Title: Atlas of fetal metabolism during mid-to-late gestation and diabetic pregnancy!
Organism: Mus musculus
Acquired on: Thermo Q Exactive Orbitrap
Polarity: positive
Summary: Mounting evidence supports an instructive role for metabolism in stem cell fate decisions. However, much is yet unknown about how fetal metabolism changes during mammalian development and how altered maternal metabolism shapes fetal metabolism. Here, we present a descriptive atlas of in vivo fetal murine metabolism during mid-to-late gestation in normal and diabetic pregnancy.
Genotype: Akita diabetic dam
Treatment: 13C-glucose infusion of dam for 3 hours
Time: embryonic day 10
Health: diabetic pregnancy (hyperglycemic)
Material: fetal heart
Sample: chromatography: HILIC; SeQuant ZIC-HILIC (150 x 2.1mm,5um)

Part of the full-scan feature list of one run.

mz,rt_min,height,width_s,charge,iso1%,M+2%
284.8766,16.20,1.0e5,24,-,-,-
144.9338,16.20,1.0e5,20,-,-,-
518.8133,16.20,8.6e4,20,-,-,-
79.9905,16.20,7.8e4,30,-,-,-
308.8566,16.20,6.4e4,24,-,-,-
450.8052,16.20,6.2e4,17,-,-,-
764.7535,16.20,5.7e4,24,-,-,-
144.9325,16.20,5.5e4,20,-,-,-
144.8831,16.20,5.5e4,34,-,-,-
658.7883,16.20,5.1e4,21,-,-,-
144.9514,16.20,5.0e4,24,-,-,-
308.8823,16.20,5.0e4,20,-,-,-
352.8463,16.20,4.9e4,20,-,-,-
246.8824,16.20,4.8e4,20,-,-,-
414.8468,16.20,4.6e4,23,-,-,-
742.7706,16.20,4.4e4,17,-,-,-
848.7360,16.20,4.2e4,13,-,-,-
124.9442,16.20,4.1e4,27,-,-,-
494.7690,16.20,3.4e4,21,-,-,-
272.0334,16.20,3.0e4,40,-,-,-
786.7350,16.20,2.7e4,24,-,-,-
160.9076,16.20,2.5e4,21,-,-,-
392.8651,16.20,2.4e4,17,-,-,-
78.9488,16.20,2.4e4,20,-,-,-
374.8282,16.20,2.4e4,17,-,-,-
556.7693,16.20,2.3e4,21,-,-,-
476.8473,16.20,2.1e4,13,-,-,-
724.7336,16.20,1.9e4,27,-,-,-
766.7508,16.20,1.6e4,21,-,-,-
870.7182,16.20,1.6e4,31,-,-,-
514.8040,16.20,1.5e4,17,-,-,-
500.8703,16.20,1.3e4,63,-,-,-
260.8581,16.25,2.2e5,21,-,-,-
344.8405,16.25,2.2e5,17,-,-,-
322.8327,16.25,1.7e5,20,-,-,-
574.8062,16.25,1.6e5,20,-,-,-
366.8226,16.25,1.6e5,24,-,-,-
322.8585,16.25,1.4e5,17,-,-,-
428.8231,16.25,1.3e5,20,-,-,-
144.8807,16.25,1.1e5,27,-,-,-
298.8140,16.25,1.1e5,17,-,-,-
596.7882,16.25,9.9e4,24,-,-,-
284.8381,16.25,9.0e4,21,-,-,-
388.8043,16.25,8.1e4,21,-,-,-
590.7802,16.25,7.8e4,21,-,-,-
406.8411,16.25,7.6e4,17,-,-,-
680.7706,16.25,7.4e4,21,-,-,-
490.8237,16.25,7.2e4,17,-,-,-
512.8056,16.25,7.0e4,20,-,-,-
262.8562,16.25,5.4e4,14,-,-,-
382.7966,16.25,4.9e4,17,-,-,-
346.8385,16.25,4.6e4,17,-,-,-
338.8065,16.25,4.4e4,14,-,-,-
324.8565,16.25,4.4e4,21,-,-,-
534.7873,16.25,4.3e4,21,-,-,-
428.7975,16.25,4.0e4,21,-,-,-
324.8306,16.25,3.8e4,17,-,-,-
368.8204,16.25,3.8e4,17,-,-,-
576.8043,16.25,3.5e4,21,-,-,-
222.9022,16.25,3.4e4,20,-,-,-
164.8981,16.25,3.3e4,17,-,-,-
618.7703,16.25,3.3e4,24,-,-,-
472.7878,16.25,3.1e4,27,-,-,-
528.7799,16.25,3.0e4,14,-,-,-
288.0073,16.25,2.7e4,56,-,-,-
422.8149,16.25,2.6e4,14,-,-,-
240.8868,16.25,2.5e4,21,-,-,-
598.7863,16.25,2.3e4,21,-,-,-
802.7095,16.25,2.1e4,24,-,-,-
222.9177,16.25,1.8e4,70,-,-,-
408.8390,16.25,1.7e4,17,-,-,-
212.0617,16.25,1.7e4,17,-,-,-
614.7600,16.25,1.5e4,17,-,-,-
660.7866,16.25,1.5e4,21,-,-,-
638.7785,16.25,1.4e4,28,-,-,-
740.7075,16.25,1.4e4,27,-,-,-
662.7349,16.25,1.3e4,31,-,-,-
390.8023,16.25,1.2e4,17,-,-,-
138.9198,16.31,2.5e5,21,-,-,-
178.8739,16.31,2.3e5,21,-,-,-
96.9284,16.31,1.6e5,21,-,-,-
218.8665,16.31,8.9e4,21,-,-,-
444.7968,16.31,5.6e4,17,-,-,-
612.7620,16.31,5.6e4,17,-,-,-
360.8145,16.31,5.6e4,14,-,-,-
696.7445,16.31,4.5e4,17,-,-,-
276.8321,16.31,4.0e4,14,-,-,-
140.9178,16.31,4.0e4,21,-,-,-
160.8948,16.31,3.7e4,21,-,-,-
243.9810,16.31,3.6e4,27,-,-,-
238.8761,16.31,3.2e4,17,-,-,-
780.7268,16.31,3.2e4,21,-,-,-
300.8121,16.31,3.1e4,14,-,-,-
506.7977,16.31,3.0e4,14,-,-,-
718.7271,16.31,2.7e4,24,-,-,-
674.7620,16.31,2.7e4,17,-,-,-
712.7177,16.31,2.6e4,10,-,-,-
864.7093,16.31,2.6e4,24,-,-,-
880.6839,16.31,2.4e4,17,-,-,-
338.8326,16.31,2.3e4,14,-,-,-
